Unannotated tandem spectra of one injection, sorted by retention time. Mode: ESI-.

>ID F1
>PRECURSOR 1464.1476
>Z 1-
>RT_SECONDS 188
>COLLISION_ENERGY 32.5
       mz abundance
===================
 168.0420       383
 687.5446       999

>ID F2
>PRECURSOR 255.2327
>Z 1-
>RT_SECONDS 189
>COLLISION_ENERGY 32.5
       mz abundance
===================
  91.5684        38
 255.2328       999

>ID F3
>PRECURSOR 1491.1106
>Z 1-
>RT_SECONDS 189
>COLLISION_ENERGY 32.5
       mz abundance
===================
 109.9390        20
 152.9946       367
 168.0421       439
 279.2332        32
 281.2483       381
 283.2642       999
 303.2326        72
 308.8965        23
 417.2401        84
 419.2572       395
 437.2698       112
 687.5435       328
 688.5482       240
 701.5143       532
 713.5614       299
 714.5622       296
 785.2205        24
 788.5433        98
1233.2024        25
1473.7856        33

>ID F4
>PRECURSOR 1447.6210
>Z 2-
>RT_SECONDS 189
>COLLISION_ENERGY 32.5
       mz abundance
===================
 201.5395        96
 281.2480       349
 283.2654       555
 419.2578       308
 437.2644       114
 457.9885       115
 616.4769       130
 687.5443       999
 688.5467       436
 701.5104       287
 702.5121       223
2039.6479       135
2082.3401       141
2550.8438       154

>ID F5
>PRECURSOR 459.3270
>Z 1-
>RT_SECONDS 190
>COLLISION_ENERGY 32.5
       mz abundance
===================
  51.0373        44
  70.1004        17
  87.0833        19
 163.1113        26
 331.7798        21
 459.3270       999

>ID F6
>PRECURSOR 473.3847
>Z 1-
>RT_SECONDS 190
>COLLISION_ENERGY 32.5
       mz abundance
===================
 177.9021        62
 182.1158        69
 219.0870       473
 321.3817        72
 387.2764       372
 391.2215        70
 429.8362        71
 457.3538       358
 473.3853       999

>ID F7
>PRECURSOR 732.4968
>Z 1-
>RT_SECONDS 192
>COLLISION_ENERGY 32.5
       mz abundance
===================
  78.9573       666
 101.8921       486
 118.8987       619
 262.7279       536
 315.1061       625
 327.2321       999
 625.2839       606
 677.4686       607

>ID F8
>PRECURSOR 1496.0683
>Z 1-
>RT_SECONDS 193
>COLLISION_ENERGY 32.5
       mz abundance
===================
 140.0105        52
 196.0368        44
 255.2328       604
 259.2429        63
 279.2332       126
 303.2329       999
 452.2785        91
 738.5074       242

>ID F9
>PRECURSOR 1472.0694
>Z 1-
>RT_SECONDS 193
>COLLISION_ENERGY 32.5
       mz abundance
===================
 140.0108        47
 253.2168        22
 255.2328       384
 279.2328       999
 281.2492        46
 452.2779        45
 714.5083       202

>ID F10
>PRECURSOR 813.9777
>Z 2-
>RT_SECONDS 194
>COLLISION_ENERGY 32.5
       mz abundance
===================
 112.0388        63
 113.0230       662
 119.2014        49
 142.0501        92
 143.0340        70
 152.8870        62
 152.9942        58
 161.0443       134
 162.3002        58
 168.0648       117
 171.9821        58
 279.2321       116
 283.2629       114
 284.2674       115
 290.0877       999
 303.2335       216
 305.2472       130
 307.2654        94
 327.1247       103
 331.2630       187
 392.3871       123
 396.8112        89
 438.1419       469
 474.8298        94
 585.5450       110
 588.9404        95
 648.6298       146
 655.2217       104
 673.2322       980
 813.9742       315
 817.2848       136
 835.2795       796
 836.2923       208
1091.5699       111

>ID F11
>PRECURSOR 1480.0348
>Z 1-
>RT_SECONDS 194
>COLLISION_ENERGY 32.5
       mz abundance
===================
 140.0102       118
 156.9420       115
 196.0381       142
 233.9863       122
 255.2324       683
 279.2318       797
 281.2494       430
 283.2425       284
 303.2343       999
 327.2329       458
 436.2862       129
 452.2798       177
 471.4444       126
 635.0040       112
 746.5199       239
 930.2341       132

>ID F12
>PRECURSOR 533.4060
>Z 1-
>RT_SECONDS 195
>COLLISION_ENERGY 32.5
       mz abundance
===================
  59.0123       999
 219.0873        98
 387.2763        75
 457.3538       103
 473.3850       555

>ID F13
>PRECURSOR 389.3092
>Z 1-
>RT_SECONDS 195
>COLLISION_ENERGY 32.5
       mz abundance
===================
  59.0123       999
  91.5619        21
  91.5685        69

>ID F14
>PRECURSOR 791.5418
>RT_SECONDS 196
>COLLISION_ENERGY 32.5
       mz abundance
===================
  59.0122        94
  78.9575       999
  80.9618        38
 140.0105        63
 168.0421       650
 169.0468        71
 271.2909        32
 281.2479       270
 282.2523       207
 285.2582        40
 303.2329        86
 304.2384        39
 329.2496       192
 330.2511       157
 716.5809        45
 717.5839       498

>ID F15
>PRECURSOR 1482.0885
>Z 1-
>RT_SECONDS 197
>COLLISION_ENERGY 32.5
       mz abundance
===================
 140.0103        45
 259.2426        65
 303.2326       999
 418.2763        44
 436.2827       161
 489.1391        49
 722.5165       297
 751.2830        42
1179.7634        50

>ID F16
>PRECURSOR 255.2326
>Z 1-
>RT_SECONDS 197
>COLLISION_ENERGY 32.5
       mz abundance
===================
  91.5643        21
 255.2327       999

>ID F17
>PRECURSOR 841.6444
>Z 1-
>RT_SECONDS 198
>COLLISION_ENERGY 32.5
       mz abundance
===================
  58.9992        39
  59.0123       113
  66.0873        50
  78.9575       999
 168.0423       820
 195.9257        66
 303.2332       163
 304.2343        75
 514.4687        63
 692.6427        77
 767.6100       723

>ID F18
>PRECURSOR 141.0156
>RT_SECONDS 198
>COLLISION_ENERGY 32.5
       mz abundance
===================
  59.0123       999
  91.5656        33

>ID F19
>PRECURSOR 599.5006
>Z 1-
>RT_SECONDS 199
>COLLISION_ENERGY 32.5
       mz abundance
===================
  59.0123        21
  61.9868       999

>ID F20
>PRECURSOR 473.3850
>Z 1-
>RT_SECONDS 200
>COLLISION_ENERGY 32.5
       mz abundance
===================
  59.0123        61
  92.0791        35
  98.9368        36
 219.0868       478
 266.8881        44
 387.2763       275
 421.7683        43
 457.3553       317
 473.3854       999

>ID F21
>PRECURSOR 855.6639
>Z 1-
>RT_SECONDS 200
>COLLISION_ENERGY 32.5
       mz abundance
===================
  60.9526        33
  61.9868        58
  78.9574       899
 168.0419       711
 259.2428        80
 260.2485        37
 281.2480        80
 303.2330       999
 304.2362       587
 310.0165        40
 329.1713        39
 331.2646       117
 332.2671       106
 337.2527        39
 477.3566        52
 494.3618        92
 495.3649        65
 762.6986        43
 781.6195       640
 843.4122        53

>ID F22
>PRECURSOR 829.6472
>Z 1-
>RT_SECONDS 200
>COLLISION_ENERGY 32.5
       mz abundance
===================
  59.0122       238
  78.9574       999
 126.8479        67
 168.0422       925
 256.1225        74
 279.2329       636
 280.2354       445
 281.2488       273
 282.2514       153
 755.6029       652
 769.6297       166

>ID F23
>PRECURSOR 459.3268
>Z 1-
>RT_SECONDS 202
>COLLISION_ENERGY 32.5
       mz abundance
===================
  51.0374        56
  53.0120        23
 367.7670        42
 459.3275       999

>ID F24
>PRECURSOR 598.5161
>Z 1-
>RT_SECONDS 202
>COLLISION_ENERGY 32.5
       mz abundance
===================
  59.0122        79
  61.9868       999
 280.2651        29
 538.5219        53

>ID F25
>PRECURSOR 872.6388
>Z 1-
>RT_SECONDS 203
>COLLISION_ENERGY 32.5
       mz abundance
===================
  61.9867       177
  78.9574       999
  80.9618        25
  96.9683        34
 152.9947        53
 168.0420       750
 169.0461        82
 170.0477        42
 224.0692        26
 255.2333        85
 279.2328       447
 281.2489       252
 283.2643       240
 306.2514        24
 307.2643       660
 307.2998        40
 309.2819       109
 311.2953       171
 335.2962        61
 367.3587        74
 508.3402        26
 797.6473        74
 798.6562       569

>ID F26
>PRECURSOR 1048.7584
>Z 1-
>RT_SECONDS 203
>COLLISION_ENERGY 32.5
       mz abundance
===================
  78.9575       280
  96.9682        39
 152.9947       484
 283.2642       999
 303.2332       175
 419.2569       308
 437.2682       164
 439.2242        40
 723.4976       155

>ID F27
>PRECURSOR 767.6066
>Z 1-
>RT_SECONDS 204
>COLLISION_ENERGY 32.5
       mz abundance
===================
  70.8800        48
  78.9575       857
 108.0153        48
 121.9351        54
 139.1553        55
 139.9173        50
 140.0106       999
 283.2646       129
 284.2668       111
 303.2335       227
 304.2364       166
 331.2643       180
 332.2690       184
 333.2730        67
 544.8156        77
 767.6110       485

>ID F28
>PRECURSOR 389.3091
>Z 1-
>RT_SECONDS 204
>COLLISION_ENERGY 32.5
       mz abundance
===================
  59.0123       999

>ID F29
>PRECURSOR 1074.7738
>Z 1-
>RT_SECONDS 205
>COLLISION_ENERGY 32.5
       mz abundance
===================
  78.9575       276
 104.0115        53
 152.9949       512
 214.1039        54
 223.9962        66
 283.2644       999
 286.0198        58
 303.2333        75
 419.2540       324
 437.2667       124
 560.6993        62
 683.5626        57
 749.5140        68

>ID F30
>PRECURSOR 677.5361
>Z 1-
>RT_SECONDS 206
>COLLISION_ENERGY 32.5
       mz abundance
===================
  59.0122       999

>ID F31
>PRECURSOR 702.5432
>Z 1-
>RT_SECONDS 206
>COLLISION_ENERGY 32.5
       mz abundance
===================
  59.0123       999
  71.9622        23
  78.9574        31
 131.0050        20
 152.9274        21
 196.0368        28
 235.2069       147
 255.2327       524
 261.2220        99
 281.2495        23
 345.3167        84
 362.3430        62
 363.3281        64
 386.3405        31
 388.3589       473
 404.3535        77
 446.3184        32
 464.3123        29
 543.6566        24
 594.5664        30
 612.5685        49
 642.5801       362

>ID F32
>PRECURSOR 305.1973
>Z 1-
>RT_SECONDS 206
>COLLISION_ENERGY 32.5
       mz abundance
===================
  59.0122       224
 116.0848        66
 141.0153       115
 219.0872       999
 289.1656       696
 305.1977       967

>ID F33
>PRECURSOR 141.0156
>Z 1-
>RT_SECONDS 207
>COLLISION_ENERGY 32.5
       mz abundance
===================
  59.0122       999

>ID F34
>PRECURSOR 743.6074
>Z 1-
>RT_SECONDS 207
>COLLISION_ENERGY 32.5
       mz abundance
===================
  71.0727        77
  78.9575       986
 140.0105       999
 277.2254        89
 281.2489       270
 282.2521       185
 296.2665       108
 736.3715        87
 743.6099       475

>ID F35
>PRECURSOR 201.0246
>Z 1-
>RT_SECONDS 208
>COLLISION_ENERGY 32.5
       mz abundance
===================
  59.0123       999
  87.0073       112
 113.0592        21
 157.0340        67
 159.0138        38
 173.8149        22
 186.9955        21
 201.0251       159

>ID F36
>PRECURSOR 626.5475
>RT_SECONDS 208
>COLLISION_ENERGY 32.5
       mz abundance
===================
  59.0122       120
  61.9867       999
 308.2953        56
 566.5526        68

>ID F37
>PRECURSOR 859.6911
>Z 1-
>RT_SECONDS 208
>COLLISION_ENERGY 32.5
       mz abundance
===================
  78.9574       999
 122.9839        40
 168.0420       917
 785.6542       719

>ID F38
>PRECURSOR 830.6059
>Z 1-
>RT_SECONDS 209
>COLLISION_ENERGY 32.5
       mz abundance
===================
  78.9575       217
 108.8859        85
 127.8714        76
 134.9070        78
 259.2443       128
 281.2482       271
 303.2328       999
 329.2512       117
 544.3809       134

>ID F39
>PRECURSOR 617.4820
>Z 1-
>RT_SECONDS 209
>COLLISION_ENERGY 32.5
       mz abundance
===================
  61.9039        83
 130.0611        88
 151.9492        89
 270.7207        99
 329.7450        95
 341.9834       107
 363.1852       798
 387.1789       107
 471.3253        98
 531.3701       719
 601.4509       999

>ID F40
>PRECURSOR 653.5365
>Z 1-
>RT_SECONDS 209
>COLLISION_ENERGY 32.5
       mz abundance
===================
  59.0123       999
 336.3271        29
 337.3315        25
 364.3590        24
 365.3621        27
 593.5712        68

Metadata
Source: Homo sapiens
Mass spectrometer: Thermo Q Exactive Orbitrap
This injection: extract: methanol; method: reversed-phase C18, negative mode; clinical group: healthy control; material: whole blood; sample source: Whole blood; disease state: Healthy control
Title: Untargeted lipidomics characterization of blood samples from patients with maple syrup urine disease (MSUD) in comparison to healthy controls
